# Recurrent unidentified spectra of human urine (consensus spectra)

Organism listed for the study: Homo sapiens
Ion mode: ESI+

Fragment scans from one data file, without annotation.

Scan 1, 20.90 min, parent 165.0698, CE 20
165.0700:999

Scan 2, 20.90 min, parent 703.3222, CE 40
83.0858:168 158.9968:260 172.9760:211 186.9917:560 190.9866:342 214.9866:231 232.9972:401 285.1378:161 301.1326:254 325.1327:615 329.1276:172 343.1433:999 371.1382:318 389.1487:320

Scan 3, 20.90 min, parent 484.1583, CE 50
131.0857:21 152.0624:22 167.0857:999 171.1169:78 178.2271:38 220.0790:24 250.0353:27 252.0514:92

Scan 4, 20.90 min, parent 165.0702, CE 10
165.0702:999

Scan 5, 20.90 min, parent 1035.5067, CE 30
214.9869:101 232.9974:146 311.1170:93 325.1328:175 329.1277:119 343.1435:362 371.1385:620 389.1491:999 407.1598:144 412.1655:69 431.1599:128 445.1389:509 459.1551:139 487.1496:85

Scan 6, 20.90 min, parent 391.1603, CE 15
187.1082:30 202.0504:30 203.0441:695 204.0474:999

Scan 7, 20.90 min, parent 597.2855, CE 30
162.1129:999 178.2255:39 204.0871:57 283.0863:48 394.1692:132 403.2206:38 418.1695:69 421.2241:40 421.2591:66 421.2942:123 436.1794:446 471.2699:57 472.2732:65 538.2103:167

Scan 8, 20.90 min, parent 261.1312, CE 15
243.1747:5 261.1314:999

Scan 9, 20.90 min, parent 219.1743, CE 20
203.1433:61 219.1746:999

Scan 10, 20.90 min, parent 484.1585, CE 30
162.0216:31 167.0856:706 178.2261:57 226.0388:24 252.0510:64 264.1359:999 299.0156:27 307.1885:25 308.1257:996 308.1916:47 322.0983:63 355.0778:30 428.0570:24 466.2741:90

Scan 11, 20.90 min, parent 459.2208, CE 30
283.1884:999 459.2210:54

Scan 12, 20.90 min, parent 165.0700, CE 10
165.0701:999
